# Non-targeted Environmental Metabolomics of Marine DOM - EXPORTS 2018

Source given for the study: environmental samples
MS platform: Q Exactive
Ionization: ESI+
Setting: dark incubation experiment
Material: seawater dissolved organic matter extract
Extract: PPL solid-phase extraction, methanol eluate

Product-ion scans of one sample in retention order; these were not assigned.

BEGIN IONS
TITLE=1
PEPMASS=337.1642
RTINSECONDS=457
337.1621 100
319.1537 21
301.1802 19
291.1588 18
273.1484 18
171.1170 17
107.0855 16
319.1899 16
245.1544 15
203.1066 15
END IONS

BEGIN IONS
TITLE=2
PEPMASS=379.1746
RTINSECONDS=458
379.1727 100
265.0814 28
361.1638 19
319.1543 15
115.0755 15
361.1993 15
119.0856 13
255.1379 13
347.1479 12
333.1700 12
END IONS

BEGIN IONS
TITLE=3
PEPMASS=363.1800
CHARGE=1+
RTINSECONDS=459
363.1775 100
345.1693 30
305.1116 28
299.1639 20
317.1750 18
265.0809 17
123.0807 15
327.1588 14
185.1147 14
271.1677 13
END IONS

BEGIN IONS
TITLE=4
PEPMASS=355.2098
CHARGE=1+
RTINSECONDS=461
355.2077 100
320.1576 40
133.1015 40
119.0855 38
338.1676 38
95.0855 37
107.0856 36
123.0803 35
109.0648 34
123.0418 31
END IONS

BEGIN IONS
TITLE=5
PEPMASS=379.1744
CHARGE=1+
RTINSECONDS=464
379.1726 100
361.1635 19
333.1736 14
347.1500 11
119.0855 11
241.1216 11
97.0649 11
343.1522 10
255.1380 10
171.1170 10
END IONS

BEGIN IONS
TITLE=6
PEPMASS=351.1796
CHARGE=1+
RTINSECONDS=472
351.1781 100
293.1362 31
333.1694 24
273.1481 15
287.1645 15
145.1012 15
123.0808 14
171.1167 14
119.0860 14
333.2050 13
END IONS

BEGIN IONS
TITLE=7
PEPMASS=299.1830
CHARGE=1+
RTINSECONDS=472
299.1836 100
202.1224 9
129.0523 9
123.0808 6
151.0752 6
169.1008 6
175.0757 6
93.0699 6
109.0649 5
85.0286 5
END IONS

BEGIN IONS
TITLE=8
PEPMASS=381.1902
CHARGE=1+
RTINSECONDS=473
381.1934 100
193.0841 35
363.1796 28
195.1010 26
209.0790 26
123.0419 20
285.1487 19
345.1684 18
123.0804 18
133.1009 18
END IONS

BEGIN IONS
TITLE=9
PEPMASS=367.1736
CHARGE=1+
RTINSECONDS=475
367.1768 100
237.1102 33
123.0417 31
137.0574 24
331.1910 24
123.0804 17
179.0682 16
119.0855 15
349.1997 14
157.1012 13
END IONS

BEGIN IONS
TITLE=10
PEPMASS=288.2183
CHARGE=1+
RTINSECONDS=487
288.2188 100
113.0598 12
123.0805 11
97.0650 11
111.0806 9
109.1014 9
179.1069 9
193.1222 8
99.0440 7
217.1591 7
END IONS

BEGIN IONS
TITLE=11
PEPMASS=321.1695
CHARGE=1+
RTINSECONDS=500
321.1677 100
303.1590 29
303.1958 22
275.1644 20
243.1389 19
119.0859 17
159.1168 16
261.1466 15
285.1844 15
201.1273 15
END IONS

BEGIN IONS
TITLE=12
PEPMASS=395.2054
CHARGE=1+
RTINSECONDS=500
395.2028 100
123.0421 15
123.0805 15
119.0855 15
145.1012 14
107.0857 13
193.0845 13
109.0648 12
299.1637 12
181.0650 12
END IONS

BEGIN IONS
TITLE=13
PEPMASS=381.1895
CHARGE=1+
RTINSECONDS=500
381.1910 100
209.0789 31
123.0414 24
193.0839 20
195.0994 18
237.1097 18
161.1073 15
123.0802 13
97.0648 12
159.1170 12
END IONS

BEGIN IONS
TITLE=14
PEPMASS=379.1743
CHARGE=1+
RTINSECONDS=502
379.1718 100
361.1990 12
301.1793 10
123.0801 10
321.1301 10
107.0854 9
347.1465 9
95.0856 8
133.1012 8
121.1011 8
END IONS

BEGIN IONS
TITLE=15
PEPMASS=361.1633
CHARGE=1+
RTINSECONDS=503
361.1617 100
343.1558 15
343.1885 12
287.1633 9
123.0802 8
107.0855 8
283.1692 8
315.1589 7
301.1430 7
95.0491 7
END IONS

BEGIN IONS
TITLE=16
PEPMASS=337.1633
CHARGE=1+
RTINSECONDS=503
337.1620 100
319.1903 14
217.1234 12
107.0853 11
301.1797 10
119.0855 9
171.1168 9
121.1012 9
173.1324 9
277.1424 9
END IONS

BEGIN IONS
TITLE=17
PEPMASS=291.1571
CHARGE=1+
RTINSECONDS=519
291.1570 100
273.1840 13
95.0856 11
273.1488 9
231.1379 7
121.1014 7
111.0802 6
119.0852 6
199.1122 6
171.1170 6
END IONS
